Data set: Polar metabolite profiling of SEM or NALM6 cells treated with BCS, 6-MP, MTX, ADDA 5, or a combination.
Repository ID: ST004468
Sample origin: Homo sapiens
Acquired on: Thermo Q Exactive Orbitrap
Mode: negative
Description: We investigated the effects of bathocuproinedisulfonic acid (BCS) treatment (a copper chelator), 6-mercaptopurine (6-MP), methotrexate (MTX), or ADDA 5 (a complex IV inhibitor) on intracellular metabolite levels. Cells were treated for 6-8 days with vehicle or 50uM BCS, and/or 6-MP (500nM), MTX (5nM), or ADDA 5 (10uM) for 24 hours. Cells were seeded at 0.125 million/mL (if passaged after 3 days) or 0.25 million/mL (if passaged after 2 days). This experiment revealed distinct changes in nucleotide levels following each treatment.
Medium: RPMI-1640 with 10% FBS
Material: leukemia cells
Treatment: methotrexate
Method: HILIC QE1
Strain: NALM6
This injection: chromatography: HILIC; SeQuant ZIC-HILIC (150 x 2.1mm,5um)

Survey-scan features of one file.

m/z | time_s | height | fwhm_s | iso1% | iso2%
273.977 | 303 | 2.6e6 | 4 | - | -
275.980 | 303 | 2.5e6 | 4 | - | -
232.974 | 303 | 1.6e6 | 4 | - | -
233.982 | 303 | 1.3e6 | 4 | - | -
249.062 | 303 | 1.3e6 | 4 | - | -
245.982 | 303 | 9.1e5 | 4 | 16 | -
242.982 | 303 | 8.5e5 | 4 | - | -
227.005 | 303 | 6.9e5 | 4 | - | -
319.004 | 303 | 4.0e5 | 8 | - | -
229.987 | 308 | 7.4e6 | 4 | - | -
212.057 | 308 | 6.1e6 | 10 | - | -
272.003 | 308 | 4.6e6 | 6 | 19 | -
260.993 | 308 | 3.6e6 | 4 | - | -
275.980 | 308 | 2.6e6 | 4 | - | -
273.977 | 308 | 2.3e6 | 4 | - | -
232.974 | 308 | 1.6e6 | 4 | - | -
366.970 | 308 | 1.5e6 | 5 | - | -
255.233 | 308 | 1.4e6 | 5 | 23 | -
154.058 | 308 | 1.4e6 | 10 | - | -
231.990 | 308 | 1.2e6 | 4 | - | -
227.005 | 308 | 8.5e5 | 11 | - | -
293.176 | 308 | 7.0e5 | 5 | - | -
259.046 | 308 | 6.3e5 | 4 | - | -
278.983 | 308 | 5.2e5 | 13 | - | -
291.009 | 308 | 4.7e5 | 10 | - | -
114.020 | 308 | 4.0e5 | 11 | - | -
350.976 | 309 | 6.5e6 | 5 | - | -
276.988 | 309 | 5.4e6 | 4 | - | -
381.982 | 309 | 3.8e6 | 4 | - | -
426.938 | 309 | 2.8e6 | 5 | 16 | -
350.010 | 309 | 2.5e6 | 4 | - | -
351.012 | 309 | 1.9e6 | 4 | - | -
379.979 | 309 | 1.7e6 | 13 | - | -
242.176 | 309 | 5.2e5 | 5 | - | -
233.030 | 310 | 6.9e6 | 5 | - | -
152.989 | 310 | 5.8e6 | 10 | - | -
245.972 | 310 | 3.8e6 | 3 | - | -
136.040 | 310 | 3.6e6 | 11 | - | -
155.993 | 310 | 3.0e6 | 10 | - | -
122.991 | 310 | 2.2e6 | 10 | - | -
135.030 | 310 | 2.2e6 | 13 | - | -
126.986 | 310 | 1.7e6 | 10 | - | -
170.010 | 310 | 1.5e6 | 10 | - | -
205.987 | 310 | 1.4e6 | 10 | - | -
99.009 | 310 | 1.3e6 | 5 | - | -
306.020 | 310 | 1.1e6 | 8 | - | -
229.977 | 310 | 1.0e6 | 4 | - | -
410.960 | 310 | 9.5e5 | 4 | - | -
261.967 | 310 | 9.5e5 | 5 | - | -
193.008 | 310 | 9.4e5 | 11 | - | -
246.023 | 310 | 9.1e5 | 6 | - | -
106.041 | 310 | 8.9e5 | 10 | - | -
151.981 | 310 | 7.3e5 | 10 | - | -
137.036 | 310 | 7.3e5 | 10 | - | -
170.995 | 310 | 6.9e5 | 10 | - | -
198.005 | 310 | 6.5e5 | 10 | - | -
593.981 | 310 | 6.2e5 | 19 | - | -
247.046 | 310 | 5.2e5 | 5 | - | -
140.035 | 310 | 5.0e5 | 10 | - | -
113.025 | 310 | 4.1e5 | 10 | - | -
233.030 | 313 | 7.1e6 | 6 | - | -
229.987 | 313 | 5.4e6 | 6 | - | -
350.976 | 313 | 5.2e6 | 4 | - | -
276.988 | 313 | 3.8e6 | 8 | - | -
381.982 | 313 | 2.8e6 | 3 | - | -
260.993 | 313 | 2.7e6 | 8 | - | -
416.947 | 313 | 2.0e6 | 4 | - | -
275.980 | 313 | 2.0e6 | 8 | - | -
255.233 | 313 | 1.2e6 | 14 | - | -
232.974 | 313 | 1.1e6 | 8 | - | -
625.950 | 313 | 1.1e6 | 4 | - | -
249.062 | 313 | 1.0e6 | 4 | - | -
283.265 | 313 | 6.2e5 | 8 | 31 | -
303.975 | 314 | 1.6e6 | 8 | - | -
242.176 | 314 | 5.1e5 | 8 | - | -
191.020 | 315 | 6.9e6 | 10 | - | -
175.025 | 315 | 1.2e6 | 10 | - | -
154.981 | 315 | 1.0e6 | 10 | - | -
123.009 | 315 | 9.1e5 | 11 | - | -
245.981 | 315 | 6.8e5 | 8 | - | -
190.036 | 315 | 6.6e5 | 10 | - | -
161.036 | 315 | 6.0e5 | 10 | - | -
183.013 | 315 | 5.1e5 | 11 | - | -
111.009 | 321 | 5.1e6 | 10 | - | -
272.003 | 321 | 3.5e6 | 4 | 16 | -
302.985 | 321 | 1.3e6 | 4 | - | -
284.975 | 321 | 1.3e6 | 4 | - | -
380.987 | 321 | 1.2e6 | 6 | - | -
319.004 | 321 | 8.5e5 | 3 | - | -
474.959 | 321 | 8.0e5 | 5 | 10 | 13
284.845 | 321 | 5.3e5 | 5 | - | -
391.034 | 323 | 6.7e6 | 5 | - | -
790.938 | 323 | 4.8e6 | 6 | 33 | 23
276.988 | 323 | 3.6e6 | 4 | 11 | 10
123.999 | 323 | 2.5e6 | 6 | - | -
106.996 | 323 | 2.5e6 | 6 | - | -
260.993 | 323 | 2.1e6 | 4 | - | -
426.938 | 323 | 1.9e6 | 6 | - | -
390.038 | 323 | 1.8e6 | 5 | - | -
316.040 | 323 | 1.5e6 | 5 | - | -
289.038 | 323 | 1.3e6 | 6 | 14 | -
373.022 | 323 | 1.2e6 | 5 | 16 | -
144.997 | 323 | 1.1e6 | 6 | - | -
246.023 | 323 | 1.1e6 | 3 | - | -
122.991 | 323 | 8.5e5 | 6 | - | -
271.035 | 323 | 4.4e5 | 6 | - | -
377.055 | 323 | 4.3e5 | 5 | - | -
272.003 | 324 | 2.6e6 | 3 | - | -
174.017 | 327 | 5.0e6 | 8 | - | -
85.004 | 329 | 1.2e6 | 29 | - | -
367.007 | 329 | 5.4e5 | 7 | - | -
556.024 | 330 | 2.4e6 | 6 | - | -
245.972 | 330 | 1.4e6 | 3 | - | -
350.976 | 330 | 1.3e6 | 7 | - | -
366.971 | 330 | 1.1e6 | 13 | - | -
584.977 | 330 | 6.1e5 | 4 | - | -
790.939 | 331 | 5.6e6 | 16 | - | -
792.936 | 331 | 1.3e6 | 14 | - | -
812.921 | 331 | 7.5e5 | 10 | - | -
349.014 | 331 | 7.3e5 | 6 | - | -
198.004 | 331 | 4.8e5 | 35 | - | -
106.041 | 331 | 4.8e5 | 6 | - | -
167.005 | 331 | 4.3e5 | 8 | - | -
273.006 | 332 | 4.1e5 | 10 | - | -
89.025 | 334 | 6.7e6 | 11 | 3 | -
102.020 | 334 | 3.0e6 | 11 | - | -
83.014 | 334 | 2.8e6 | 13 | - | -
144.030 | 334 | 6.2e5 | 13 | - | -
112.004 | 334 | 4.6e5 | 26 | - | -
190.036 | 335 | 7.0e6 | 11 | - | -
335.017 | 335 | 5.9e6 | 6 | - | -
383.047 | 335 | 4.7e6 | 3 | 14 | -
165.041 | 335 | 3.8e6 | 11 | 9 | -
87.009 | 335 | 3.6e6 | 24 | - | -
272.003 | 335 | 3.5e6 | 10 | - | -
172.025 | 335 | 2.7e6 | 24 | - | -
226.997 | 335 | 2.7e6 | 4 | 10 | -
791.942 | 335 | 2.2e6 | 13 | - | -
216.015 | 335 | 2.1e6 | 11 | - | -
209.030 | 335 | 2.0e6 | 10 | - | -
115.004 | 335 | 1.9e6 | 14 | - | -
365.037 | 335 | 1.9e6 | 3 | 15 | -
394.987 | 335 | 1.5e6 | 8 | - | -
364.052 | 335 | 1.5e6 | 8 | - | -
401.058 | 335 | 1.3e6 | 3 | - | -
154.981 | 335 | 9.4e5 | 14 | - | -
208.986 | 335 | 9.1e5 | 24 | - | -
319.004 | 335 | 7.7e5 | 3 | - | -
277.018 | 335 | 7.1e5 | 6 | - | -
780.948 | 335 | 6.8e5 | 11 | - | -
219.015 | 335 | 6.3e5 | 13 | - | -
73.030 | 335 | 5.6e5 | 14 | - | -
259.046 | 335 | 5.6e5 | 3 | - | -
321.047 | 335 | 5.4e5 | 9 | - | -
425.004 | 335 | 4.7e5 | 3 | - | -
381.031 | 335 | 4.2e5 | 3 | - | -
156.002 | 335 | 4.1e5 | 23 | - | -
212.075 | 335 | 4.0e5 | 14 | - | -
134.047 | 335 | 4.0e5 | 31 | - | -
726.994 | 337 | 6.1e6 | 10 | 32 | 15
217.020 | 337 | 4.3e6 | 6 | - | -
138.002 | 337 | 4.1e6 | 13 | - | -
124.988 | 337 | 2.2e6 | 13 | - | -
187.022 | 337 | 1.9e6 | 6 | - | -
126.986 | 337 | 1.8e6 | 14 | - | -
98.743 | 337 | 5.8e5 | 8 | - | -
153.992 | 337 | 5.1e5 | 6 | - | -
103.004 | 337 | 3.9e5 | 26 | - | -
390.038 | 339 | 5.0e6 | 6 | - | -
409.044 | 339 | 4.9e6 | 6 | 15 | -
276.988 | 339 | 3.7e6 | 6 | 11 | 9
426.938 | 339 | 3.4e6 | 5 | 13 | 12
155.993 | 339 | 3.2e6 | 10 | - | -
382.966 | 339 | 3.2e6 | 5 | 14 | 8
586.993 | 339 | 3.1e6 | 6 | 22 | -
260.993 | 339 | 2.7e6 | 6 | 10 | 7
316.040 | 339 | 2.5e6 | 5 | 11 | -
167.994 | 339 | 2.2e6 | 8 | - | -
373.022 | 339 | 2.2e6 | 5 | 11 | -
350.009 | 339 | 2.1e6 | 6 | - | -
289.038 | 339 | 2.1e6 | 3 | 8 | -
350.994 | 339 | 2.0e6 | 6 | 10 | 6
245.015 | 339 | 1.9e6 | 5 | - | -
246.023 | 339 | 1.7e6 | 5 | 11 | -
261.010 | 339 | 1.6e6 | 5 | 8 | -
379.979 | 339 | 1.2e6 | 3 | - | -
408.047 | 339 | 1.2e6 | 6 | - | -
348.030 | 339 | 1.2e6 | 8 | - | -
553.005 | 339 | 1.1e6 | 5 | 21 | -
306.020 | 339 | 1.1e6 | 6 | - | -
384.976 | 339 | 9.5e5 | 8 | 21 | -
305.052 | 339 | 9.5e5 | 6 | - | -
189.004 | 339 | 8.7e5 | 8 | - | -
229.977 | 339 | 7.7e5 | 9 | 15 | -
378.971 | 339 | 7.2e5 | 6 | - | -
543.021 | 339 | 5.7e5 | 5 | 10 | -
407.028 | 339 | 5.3e5 | 6 | - | -
192.030 | 339 | 4.9e5 | 10 | - | -
398.957 | 339 | 4.8e5 | 6 | - | -
372.026 | 339 | 4.8e5 | 6 | - | -
322.981 | 339 | 4.7e5 | 13 | - | -
217.035 | 339 | 4.5e5 | 23 | - | -
573.031 | 339 | 4.5e5 | 6 | - | -
247.046 | 339 | 4.5e5 | 3 | - | -
293.176 | 339 | 4.4e5 | 8 | - | -
186.004 | 339 | 4.4e5 | 10 | - | -
288.041 | 339 | 4.4e5 | 5 | - | -
233.016 | 339 | 4.3e5 | 5 | - | -
525.010 | 339 | 4.2e5 | 6 | - | -
294.994 | 339 | 4.2e5 | 3 | - | -
594.979 | 339 | 3.9e5 | 3 | 16 | -
184.991 | 339 | 3.9e5 | 8 | - | -
228.993 | 340 | 7.8e5 | 11 | - | -
272.003 | 340 | 3.0e6 | 3 | 14 | -
330.047 | 341 | 4.1e5 | 4 | - | -
153.990 | 342 | 7.4e5 | 10 | - | -
537.010 | 344 | 5.3e6 | 8 | - | -
409.044 | 344 | 2.9e6 | 8 | - | -
397.964 | 344 | 2.6e6 | 8 | - | -
426.938 | 344 | 2.6e6 | 8 | - | -
390.038 | 344 | 2.5e6 | 8 | - | -
350.993 | 344 | 1.2e6 | 8 | - | -
350.009 | 344 | 1.1e6 | 8 | - | -
309.985 | 344 | 3.9e5 | 8 | - | -
278.013 | 344 | 3.9e5 | 8 | - | -
154.015 | 347 | 5.8e6 | 29 | 5 | -
154.999 | 347 | 4.6e6 | 24 | - | -
138.020 | 347 | 4.4e6 | 21 | - | -
335.017 | 347 | 3.8e6 | 11 | - | -
89.025 | 347 | 3.7e6 | 13 | - | -
259.985 | 347 | 3.2e6 | 11 | - | -
276.988 | 347 | 2.7e6 | 8 | 11 | -
127.004 | 347 | 2.4e6 | 23 | - | -
316.040 | 347 | 2.2e6 | 3 | 15 | 6
226.997 | 347 | 2.2e6 | 9 | - | -
382.966 | 347 | 2.0e6 | 11 | - | -
212.057 | 347 | 2.0e6 | 16 | - | -
174.013 | 347 | 1.5e6 | 11 | - | -
246.023 | 347 | 1.5e6 | 3 | - | -
245.016 | 347 | 1.3e6 | 9 | - | -
373.022 | 347 | 1.3e6 | 10 | - | -
170.010 | 347 | 1.2e6 | 37 | - | -
261.010 | 347 | 1.1e6 | 9 | - | -
245.031 | 347 | 1.0e6 | 10 | - | -
229.987 | 347 | 8.8e5 | 10 | 16 | -
305.052 | 347 | 7.8e5 | 9 | 14 | -
189.004 | 347 | 4.9e5 | 8 | - | -
259.046 | 347 | 3.9e5 | 12 | - | -
228.013 | 348 | 7.3e6 | 10 | 14 | -
128.035 | 348 | 4.4e6 | 26 | - | -
122.086 | 348 | 3.3e6 | 16 | - | -
383.047 | 348 | 2.8e6 | 11 | - | -
272.003 | 348 | 2.5e6 | 6 | - | -
116.072 | 348 | 2.5e6 | 19 | - | -
259.978 | 348 | 1.6e6 | 10 | - | -
83.025 | 348 | 1.1e6 | 27 | - | -
209.030 | 348 | 1.0e6 | 10 | - | -
123.009 | 348 | 9.5e5 | 14 | - | -
401.058 | 348 | 9.4e5 | 8 | - | -
384.976 | 348 | 8.4e5 | 8 | - | -
319.003 | 348 | 6.7e5 | 8 | 15 | -
98.025 | 348 | 6.4e5 | 11 | - | -
276.073 | 348 | 6.0e5 | 13 | - | -
780.948 | 348 | 5.7e5 | 10 | - | -
283.265 | 348 | 4.6e5 | 25 | - | -
129.030 | 350 | 5.2e5 | 11 | - | -
106.041 | 352 | 6.4e5 | 11 | - | -
330.047 | 352 | 5.8e5 | 4 | - | -
232.975 | 352 | 4.6e5 | 3 | - | -
383.048 | 355 | 1.8e6 | 3 | 17 | -
397.964 | 355 | 1.7e6 | 11 | - | -
390.038 | 355 | 1.3e6 | 5 | - | -
260.993 | 355 | 1.2e6 | 11 | - | -
373.023 | 355 | 8.6e5 | 5 | - | -
229.987 | 355 | 7.9e5 | 3 | - | -
234.034 | 355 | 7.0e5 | 4 | - | -
261.010 | 355 | 6.9e5 | 5 | - | -
365.036 | 355 | 5.4e5 | 3 | - | -
316.040 | 356 | 9.3e5 | 5 | - | -
276.988 | 356 | 1.5e6 | 5 | - | -
246.023 | 356 | 8.7e5 | 4 | - | -
233.031 | 361 | 7.5e6 | 6 | - | -
99.009 | 361 | 5.5e6 | 6 | - | -
75.009 | 361 | 3.8e6 | 8 | - | -
335.017 | 361 | 2.9e6 | 11 | - | -
71.014 | 361 | 2.6e6 | 6 | - | -
226.997 | 361 | 2.5e6 | 4 | 8 | 29
120.070 | 361 | 2.1e6 | 13 | - | -
245.031 | 361 | 1.5e6 | 11 | - | -
141.017 | 361 | 1.3e6 | 8 | - | -
185.987 | 361 | 9.6e5 | 6 | - | -
319.031 | 361 | 9.4e5 | 3 | 15 | -
102.020 | 361 | 8.4e5 | 6 | - | -
178.072 | 361 | 7.3e5 | 6 | - | -
458.903 | 361 | 6.2e5 | 5 | - | -
183.013 | 361 | 5.4e5 | 42 | - | -
169.008 | 361 | 5.0e5 | 51 | - | -
254.016 | 361 | 4.9e5 | 3 | - | -
113.025 | 361 | 4.7e5 | 10 | - | -
121.030 | 361 | 4.1e5 | 14 | - | -
363.038 | 362 | 2.5e6 | 6 | 16 | 36
382.966 | 362 | 2.5e6 | 11 | 16 | -
291.036 | 362 | 1.4e6 | 11 | 12 | -
362.042 | 362 | 6.3e5 | 6 | - | -
307.048 | 362 | 4.7e5 | 6 | - | -
335.043 | 363 | 1.1e6 | 6 | 11 | -
595.098 | 366 | 6.7e5 | 3 | - | -
465.070 | 366 | 5.1e5 | 4 | - | -
587.111 | 366 | 4.1e5 | 6 | - | -
335.063 | 366 | 3.8e6 | 6 | - | -
247.027 | 366 | 1.8e6 | 4 | - | -
247.046 | 366 | 1.5e6 | 13 | - | -
377.054 | 366 | 1.1e6 | 4 | - | -
287.041 | 366 | 1.0e6 | 6 | 16 | -
378.989 | 366 | 9.3e5 | 12 | - | -
307.003 | 366 | 8.6e5 | 12 | - | -
256.047 | 366 | 6.7e5 | 8 | - | -
254.016 | 366 | 6.2e5 | 8 | - | -
333.047 | 366 | 5.9e5 | 7 | - | -
263.041 | 366 | 5.7e5 | 6 | - | -
348.030 | 366 | 4.8e5 | 8 | - | -
235.046 | 366 | 4.0e5 | 7 | - | -
89.025 | 368 | 7.1e6 | 10 | - | -
128.035 | 368 | 6.8e6 | 18 | 5 | -
153.019 | 368 | 5.6e6 | 14 | - | -
165.067 | 368 | 4.5e6 | 13 | 8 | -
146.046 | 368 | 4.5e6 | 10 | - | -
177.041 | 368 | 3.2e6 | 21 | - | -
119.035 | 368 | 2.7e6 | 11 | - | -
151.051 | 368 | 2.5e6 | 13 | - | -
117.019 | 368 | 2.4e6 | 10 | - | -
175.025 | 368 | 2.2e6 | 14 | - | -
172.025 | 368 | 2.1e6 | 13 | - | -
207.051 | 368 | 2.1e6 | 19 | - | -
161.009 | 368 | 2.0e6 | 8 | - | -
153.067 | 368 | 1.9e6 | 13 | - | -
139.999 | 368 | 1.6e6 | 8 | - | -
137.036 | 368 | 1.5e6 | 13 | - | -
103.004 | 368 | 1.5e6 | 24 | - | -
142.015 | 368 | 1.4e6 | 13 | - | -
159.030 | 368 | 1.3e6 | 16 | - | -
149.036 | 368 | 1.3e6 | 8 | - | -
135.057 | 368 | 1.2e6 | 14 | - | -
123.056 | 368 | 1.1e6 | 13 | - | -
122.025 | 368 | 8.7e5 | 30 | - | -
133.014 | 368 | 8.6e5 | 10 | - | -
181.062 | 368 | 8.5e5 | 11 | - | -
351.012 | 368 | 8.5e5 | 13 | - | -
171.041 | 368 | 8.4e5 | 11 | - | -
169.062 | 368 | 8.1e5 | 13 | - | -
116.035 | 368 | 8.0e5 | 10 | - | -
189.041 | 368 | 6.5e5 | 16 | - | -
193.035 | 368 | 5.9e5 | 14 | - | -
72.993 | 368 | 5.9e5 | 18 | - | -
179.046 | 368 | 5.4e5 | 11 | - | -
74.025 | 368 | 5.3e5 | 10 | - | -
271.058 | 368 | 5.2e5 | 12 | - | -
188.020 | 368 | 5.0e5 | 16 | - | -
137.024 | 368 | 4.3e5 | 22 | - | -
183.041 | 368 | 4.2e5 | 13 | - | -
313.105 | 368 | 3.9e5 | 6 | - | -
298.003 | 369 | 5.6e6 | 12 | - | -
518.964 | 369 | 5.0e6 | 4 | 20 | 16
233.031 | 369 | 4.2e6 | 11 | 8 | -
293.052 | 369 | 3.5e6 | 12 | 11 | -
255.063 | 369 | 3.1e6 | 8 | 15 | -
304.068 | 369 | 2.5e6 | 8 | 12 | -
485.079 | 369 | 2.5e6 | 10 | 14 | -
452.041 | 369 | 2.4e6 | 12 | 19 | -
431.095 | 369 | 1.7e6 | 11 | - | -
413.067 | 369 | 1.4e6 | 12 | 28 | -
274.057 | 369 | 1.3e6 | 22 | - | -
291.009 | 369 | 1.2e6 | 13 | - | -
505.003 | 369 | 1.1e6 | 8 | 26 | -
436.046 | 369 | 1.0e6 | 7 | 18 | -
432.061 | 369 | 1.0e6 | 14 | 17 | -
303.036 | 369 | 9.9e5 | 12 | - | -
303.084 | 369 | 8.7e5 | 13 | - | -
350.994 | 369 | 8.5e5 | 6 | - | -
277.057 | 369 | 8.5e5 | 16 | - | -
367.990 | 369 | 8.3e5 | 7 | - | -
307.068 | 369 | 7.7e5 | 13 | - | -
366.997 | 369 | 7.5e5 | 4 | - | -
317.052 | 369 | 6.0e5 | 11 | - | -
229.083 | 369 | 4.9e5 | 12 | - | -
336.066 | 369 | 4.5e5 | 7 | - | -
289.057 | 369 | 4.3e5 | 6 | - | -
419.084 | 369 | 4.3e5 | 4 | - | -
457.057 | 369 | 3.9e5 | 8 | - | -
300.073 | 369 | 3.9e5 | 7 | - | -
380.057 | 369 | 3.9e5 | 13 | - | -
138.020 | 369 | 4.2e6 | 16 | - | -
275.997 | 369 | 3.6e6 | 10 | 12 | 7
333.019 | 369 | 3.4e6 | 10 | 14 | -
85.030 | 369 | 2.3e6 | 22 | - | -
289.029 | 369 | 2.0e6 | 10 | 19 | -
88.988 | 369 | 1.8e6 | 11 | - | -
265.057 | 369 | 1.4e6 | 5 | - | -
300.019 | 369 | 1.4e6 | 10 | 25 | -
319.987 | 369 | 1.3e6 | 10 | - | -
